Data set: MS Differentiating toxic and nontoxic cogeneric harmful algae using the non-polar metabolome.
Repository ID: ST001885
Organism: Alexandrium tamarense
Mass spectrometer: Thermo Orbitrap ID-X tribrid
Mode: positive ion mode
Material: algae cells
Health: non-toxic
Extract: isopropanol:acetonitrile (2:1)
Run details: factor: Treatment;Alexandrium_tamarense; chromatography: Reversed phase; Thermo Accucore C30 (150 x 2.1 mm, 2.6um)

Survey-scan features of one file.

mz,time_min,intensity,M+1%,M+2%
1595.050,3.39,3.8e5,97,95
790.547,3.39,3.5e5,-,-
618.567,3.39,3.4e5,-,-
442.473,3.40,2.8e6,35,-
712.573,3.40,7.1e5,-,-
539.428,3.40,6.7e5,-,-
512.551,3.40,5.9e5,36,-
1185.923,3.40,5.8e5,91,-
1191.235,3.40,3.6e5,-,-
854.584,3.41,2.1e6,41,-
470.504,3.41,1.7e6,38,5
880.928,3.41,1.5e6,63,21
787.693,3.41,1.1e6,61,-
894.944,3.41,5.4e5,56,-
419.397,3.42,3.1e6,27,-
748.572,3.42,1.7e6,43,-
1212.213,3.42,1.3e6,86,38
455.468,3.42,6.1e5,23,-
859.539,3.42,5.9e5,41,-
758.557,3.42,5.2e5,64,-
977.840,3.42,5.0e5,87,-
581.431,3.42,3.9e5,-,-
689.496,3.42,3.5e5,32,-
441.453,3.43,2.3e6,28,5
616.461,3.43,4.5e5,50,-
835.641,3.43,4.2e5,66,-
624.520,3.43,3.5e5,-,-
576.483,3.44,5.1e5,42,-
1261.692,3.44,5.1e5,76,-
413.266,3.44,3.6e5,-,-
1256.736,3.45,1.9e6,64,27
652.551,3.45,3.5e5,-,-
796.570,3.45,3.5e5,38,-
832.557,3.46,1.9e6,46,-
631.433,3.46,1.2e6,45,-
780.620,3.46,9.9e5,33,-
436.342,3.46,7.9e5,30,-
871.533,3.46,6.3e5,49,-
478.389,3.46,4.9e5,-,-
1005.859,3.46,3.7e5,61,-
884.555,3.47,1.7e6,50,13
814.619,3.47,9.5e5,-,-
650.536,3.47,5.5e5,38,-
811.461,3.47,4.6e5,-,-
655.433,3.47,4.5e5,43,-
985.637,3.47,4.1e5,61,-
866.578,3.48,2.6e6,62,18
780.599,3.48,1.9e6,46,13
609.451,3.48,7.1e5,57,-
853.578,3.48,5.8e5,-,-
794.541,3.48,4.3e5,43,-
600.462,3.48,3.8e5,52,-
698.557,3.48,3.4e5,25,-
789.479,3.49,2.9e6,45,-
943.662,3.49,1.4e6,66,23
638.478,3.49,1.3e6,42,8
724.573,3.49,1.1e6,45,19
1164.723,3.49,7.5e5,70,36
744.520,3.49,7.3e5,45,-
523.472,3.49,7.0e5,35,-
605.478,3.49,6.5e5,29,-
894.609,3.49,5.3e5,47,-
633.451,3.49,4.5e5,48,-
950.672,3.49,3.7e5,51,-
810.573,3.49,3.5e5,-,-
876.656,3.49,3.4e5,83,-
856.630,3.49,3.3e5,-,-
678.509,3.50,3.4e6,44,14
1585.569,3.50,2.7e6,218,-
837.583,3.50,8.9e5,64,17
922.677,3.50,4.8e5,65,-
1591.026,3.50,3.8e5,56,-
620.525,3.50,3.5e5,-,-
1551.014,3.51,2.9e6,100,55
787.523,3.51,2.5e6,15,-
812.556,3.51,2.0e6,53,-
1568.041,3.51,1.9e6,99,53
690.530,3.51,9.7e5,-,-
854.602,3.51,8.2e5,32,-
624.462,3.51,7.5e5,43,-
858.646,3.51,5.8e5,63,-
912.654,3.51,5.2e5,65,-
447.347,3.51,4.6e5,-,-
1588.047,3.51,4.5e5,-,-
938.708,3.51,4.3e5,-,-
899.672,3.51,3.8e5,66,-
952.687,3.51,1.2e6,49,-
572.467,3.51,8.5e5,38,-
371.316,3.51,8.4e5,21,-
788.526,3.51,7.0e5,-,-
868.618,3.51,5.2e5,40,-
791.486,3.51,5.0e5,-,-
1578.058,3.51,4.6e5,-,-
392.288,3.51,3.9e5,-,-
1976.825,3.51,3.8e5,189,-
1210.812,3.51,3.6e5,-,-
766.547,3.52,9.9e5,46,-
852.635,3.52,6.3e5,64,-
1211.816,3.52,4.5e5,-,-
492.405,3.52,4.3e5,-,-
662.478,3.52,3.9e5,64,-
1590.023,3.52,3.5e5,-,-
792.562,3.53,2.5e6,44,-
835.568,3.53,8.7e5,48,-
820.593,3.53,4.7e5,56,-
691.534,3.53,3.7e5,33,-
622.504,3.53,3.7e5,-,-
930.615,3.57,9.6e5,-,-
1099.638,3.57,6.2e5,-,-
842.577,3.58,2.0e6,48,-
858.573,3.58,1.1e6,-,-
770.593,3.58,8.4e5,-,-
173.448,3.59,2.2e6,-,-
1674.237,3.59,1.9e6,97,-
808.049,3.59,1.8e6,-,-
821.270,3.59,1.7e6,-,-
822.285,3.59,9.2e5,-,-
809.038,3.59,8.9e5,-,-
762.529,3.59,6.5e5,-,-
1783.920,3.59,6.0e5,-,-
490.447,3.60,2.7e6,36,-
813.608,3.60,1.5e6,-,-
812.603,3.60,1.4e6,-,-
750.528,3.60,1.1e6,-,-
203.780,3.60,5.6e5,-,-
1851.050,3.60,5.5e5,-,-
807.575,3.61,1.1e6,-,-
609.451,3.61,1.0e6,-,-
784.569,3.61,5.0e5,-,-
173.449,3.62,1.5e6,-,-
883.533,3.62,1.4e6,68,-
623.503,3.62,1.3e6,44,-
591.441,3.62,7.4e5,-,-
631.433,3.62,2.5e6,-,-
654.509,3.62,2.1e6,-,-
655.513,3.62,1.5e6,-,-
770.578,3.63,2.6e6,64,-
563.467,3.63,1.3e6,49,-
905.515,3.63,7.9e5,-,-
1635.093,3.63,7.5e5,-,-
1477.080,3.63,6.5e5,84,-
907.558,3.63,6.0e5,-,-
423.431,3.63,4.7e5,-,-
618.513,3.64,2.1e6,26,-
889.576,3.64,1.8e6,44,-
632.528,3.64,1.6e6,41,-
553.390,3.64,1.2e6,30,-
873.607,3.64,5.8e5,-,-
774.549,3.65,2.6e6,57,13
1495.085,3.65,1.3e6,140,68
632.437,3.65,1.0e6,-,-
936.587,3.65,7.4e5,-,-
907.611,3.65,7.2e5,-,-
1036.618,3.65,4.9e5,-,-
1619.154,3.65,4.5e5,-,-
748.549,3.65,4.4e5,-,-
912.652,3.65,3.7e5,-,-
698.499,3.66,1.5e6,50,-
726.531,3.66,8.1e5,60,-
800.603,3.66,4.9e5,-,-
680.525,3.67,2.5e6,48,9
657.449,3.67,2.3e6,43,-
795.573,3.67,1.3e6,43,-
635.467,3.67,3.9e5,-,-
786.624,3.68,2.5e6,46,14
849.583,3.68,1.2e6,49,-
851.599,3.68,8.0e5,65,-
768.578,3.68,7.6e5,72,-
624.462,3.68,5.2e5,38,-
692.525,3.68,5.1e5,-,-
782.593,3.68,4.0e5,-,-
669.449,3.68,3.4e5,68,-
411.431,3.69,6.1e5,-,-
892.594,3.69,4.8e5,66,-
1315.909,3.69,4.5e5,106,32
1232.736,3.69,3.9e5,81,-
800.604,3.70,3.0e6,-,-
664.494,3.70,2.5e6,46,14
641.457,3.70,7.1e5,52,-
940.687,3.70,4.4e5,-,-
512.504,3.70,3.7e5,36,-
697.423,3.71,1.3e6,45,10
436.342,3.71,1.1e6,33,-
692.567,3.71,9.8e5,31,-
385.274,3.71,6.3e5,24,-
640.588,3.71,5.1e5,45,-
740.604,3.71,5.1e5,45,-
865.638,3.71,4.9e5,47,-
331.227,3.71,4.8e5,-,-
416.373,3.71,4.7e5,29,-
392.288,3.71,4.4e5,-,-
956.630,3.71,3.6e5,91,-
686.572,3.71,3.5e5,-,-
1339.908,3.72,2.1e6,92,46
703.505,3.72,1.9e6,51,-
659.467,3.72,1.6e6,50,14
746.572,3.72,4.2e5,51,-
1015.600,3.72,3.6e5,64,-
858.645,3.73,1.4e6,60,16
405.213,3.73,9.2e5,31,-
760.588,3.73,4.8e5,62,-
865.615,3.73,3.7e5,68,-
798.588,3.73,2.9e6,50,-
924.692,3.73,1.2e6,65,24
478.389,3.73,1.1e6,-,-
821.588,3.73,8.8e5,-,-
825.583,3.73,6.2e5,-,-
688.491,3.73,5.6e5,26,-
431.384,3.73,3.4e5,28,-
1149.654,3.74,2.1e6,72,29
766.547,3.74,1.5e6,50,10
771.502,3.75,9.5e5,42,17
812.544,3.75,6.6e5,52,-
838.619,3.76,2.1e6,57,-
717.526,3.76,8.4e5,33,-
1044.668,3.76,6.4e5,52,13
1291.909,3.76,5.2e5,-,-
866.650,3.76,4.8e5,72,-
922.677,3.76,4.3e5,69,-
492.405,3.76,4.3e5,-,-
797.518,3.77,2.1e6,47,14
820.593,3.77,4.7e5,-,-
413.266,3.77,4.4e5,26,-
655.505,3.78,5.9e5,-,-
937.586,3.78,4.7e5,-,-
606.531,3.78,3.9e5,-,-
636.520,3.78,3.3e5,56,-
611.467,3.79,1.6e6,-,-
788.604,3.79,1.1e6,54,-
842.650,3.79,1.0e6,46,-
1075.639,3.79,7.5e5,80,-
593.456,3.79,6.0e5,-,-
907.558,3.79,5.1e5,-,-
903.592,3.79,4.7e5,-,-
838.559,3.79,4.5e5,57,-
824.591,3.80,1.5e6,-,-
1433.045,3.80,9.3e5,-,-
834.564,3.80,7.5e5,-,-
576.462,3.81,3.2e6,-,-
670.508,3.82,8.2e5,-,-
687.534,3.83,1.5e6,-,-
1853.253,3.83,6.9e5,113,-
807.084,3.84,2.0e6,-,-
794.202,3.84,1.9e6,-,-
808.098,3.84,1.1e6,-,-
795.191,3.84,8.6e5,-,-
1851.038,3.84,7.1e5,-,-
692.531,3.85,2.2e6,-,-
200.276,3.85,7.6e5,-,-
200.277,3.85,6.8e5,-,-
173.449,3.85,2.5e6,-,-
738.528,3.85,1.0e6,-,-
800.336,3.85,5.8e5,-,-
1609.186,3.86,2.1e6,96,69
1500.169,3.86,1.4e6,71,-
173.448,3.87,2.9e6,-,-
1622.182,3.87,2.0e6,96,66
784.571,3.87,7.5e5,-,-
1481.070,3.88,1.9e6,84,88
747.516,3.88,8.8e5,-,-
840.634,3.89,1.0e6,46,-
396.420,3.90,1.3e6,-,-
765.547,3.90,9.5e5,-,-
1545.099,3.90,9.0e5,-,-
727.534,3.90,7.7e5,-,-
602.478,3.90,7.3e5,-,-
661.483,3.91,2.1e6,43,-
728.567,3.91,1.9e6,46,-
768.578,3.91,1.5e6,62,-
333.242,3.91,1.2e6,-,-
429.394,3.91,6.3e5,-,-
726.530,3.92,8.6e5,-,-
928.636,3.92,6.7e5,-,-
1343.939,3.92,6.7e5,-,-
1507.022,3.92,5.9e5,93,-
782.593,3.92,5.6e5,-,-
839.599,3.92,5.0e5,-,-
643.472,3.92,5.0e5,-,-
699.439,3.92,4.2e5,-,-
690.509,3.93,2.7e6,56,15
745.502,3.93,2.3e6,45,-
768.562,3.93,1.8e6,41,-
588.499,3.93,1.2e6,35,-
767.484,3.93,1.1e6,-,-
829.628,3.93,4.9e5,-,-
618.476,3.94,8.0e5,-,-
832.606,3.94,3.4e5,-,-
1579.067,3.95,9.4e5,118,54
858.645,3.95,8.5e5,66,-
790.560,3.95,6.7e5,-,-
726.588,3.96,1.1e6,60,-
705.520,3.96,8.9e5,-,-
904.651,3.96,6.5e5,-,-
1656.067,3.96,6.1e5,106,70
844.593,3.96,5.1e5,-,-
816.635,3.96,4.6e5,-,-
1651.112,3.96,2.3e6,95,50
772.573,3.96,1.7e6,40,12
872.604,3.96,1.0e6,51,-
802.583,3.96,9.4e5,68,-
924.693,3.96,6.2e5,86,-
918.667,3.96,3.6e5,-,-
862.604,3.97,2.5e6,65,21
471.404,3.97,2.0e6,31,-
488.431,3.97,1.6e6,36,-
987.601,3.97,1.3e6,56,20
558.509,3.97,6.8e5,41,-
644.492,3.97,4.7e5,35,-
791.558,3.97,4.0e5,53,-
1085.922,3.97,3.7e5,79,-
752.567,3.98,3.4e6,49,12
516.462,3.98,2.4e6,39,-
953.563,3.98,6.2e5,54,-
861.510,3.98,5.4e5,44,-
1241.985,3.98,4.2e5,74,-
895.844,3.99,7.4e5,53,-
493.386,3.99,3.9e5,-,-
815.724,4.00,1.2e6,56,-
562.504,4.00,7.0e5,31,-
774.549,4.00,5.1e5,46,-
734.557,4.00,4.7e5,-,-
483.500,4.00,3.3e5,-,-
786.588,4.01,2.6e6,60,14
1365.966,4.01,1.9e6,99,47
447.428,4.01,1.9e6,32,5
469.484,4.01,1.7e6,32,-
498.536,4.01,1.5e6,26,-
522.597,4.01,1.1e6,30,-
919.558,4.01,1.1e6,68,20
936.991,4.01,8.2e5,79,26
794.578,4.01,7.7e5,-,-
1453.072,4.01,5.8e5,111,77
1035.906,4.01,4.5e5,-,-
540.583,4.01,4.0e5,22,-
860.588,4.02,2.5e6,58,-
1028.632,4.02,7.9e5,59,20
1640.143,4.02,5.7e5,78,51
871.868,4.02,5.7e5,55,-
607.513,4.02,4.5e5,-,-
951.006,4.02,3.3e5,-,-
1007.873,4.03,1.2e6,71,20
985.891,4.03,1.1e6,68,22
659.465,4.03,7.7e5,39,-
1057.888,4.03,3.9e5,71,-
633.449,4.04,1.7e6,58,10
842.650,4.04,1.4e6,58,-
561.451,4.04,9.9e5,30,-
1143.877,4.04,9.6e5,88,39
543.441,4.04,6.6e5,36,-
1193.893,4.04,4.3e5,90,42
760.557,4.05,1.4e6,-,-
852.635,4.05,1.2e6,62,-
754.583,4.05,1.1e6,46,-
845.586,4.05,1.1e6,55,16
606.509,4.05,9.0e5,-,-
822.586,4.05,8.3e5,-,-
1646.201,4.05,3.9e5,121,-
285.242,4.05,3.7e5,24,-
907.522,4.05,3.4e5,-,-
998.289,4.05,3.4e5,-,-
749.518,4.06,2.6e6,43,13
656.525,4.06,1.1e6,35,-
772.594,4.06,6.1e5,55,-
590.478,4.06,4.5e5,33,-
867.568,4.06,4.3e5,-,-
675.534,4.07,2.9e6,36,10
658.508,4.07,2.5e6,40,-
913.586,4.07,2.0e6,54,14
1194.818,4.08,1.0e6,64,23
682.541,4.08,5.7e5,-,-
1222.849,4.08,5.0e5,84,-
413.266,4.08,4.5e5,-,-
609.449,4.08,4.2e5,-,-
604.494,4.09,1.3e6,37,7
752.604,4.09,1.3e6,44,15
761.561,4.09,7.2e5,21,-
817.511,4.10,4.5e5,49,-
731.536,4.11,1.0e6,38,-
674.536,4.11,4.1e5,-,-
684.523,4.12,9.1e5,42,-
687.498,4.12,5.2e5,57,18
448.451,4.12,3.4e5,-,-
701.550,4.13,1.8e6,44,8
451.462,4.13,8.8e5,24,-
538.567,4.13,5.3e5,45,-
1395.971,4.13,4.9e5,97,47
680.525,4.14,3.1e6,46,12
405.213,4.14,7.0e5,-,-
725.454,4.14,5.9e5,50,11
708.556,4.15,9.0e5,50,-
794.578,4.15,6.2e5,-,-
436.342,4.16,1.5e6,33,-
780.562,4.16,1.4e6,49,14
658.541,4.16,1.4e6,53,13
949.568,4.16,5.0e5,72,19
716.525,4.16,4.6e5,46,-
613.483,4.16,4.2e5,43,-
1321.955,4.16,3.8e5,90,41
692.525,4.16,3.6e5,51,-
635.465,4.17,2.2e6,43,8
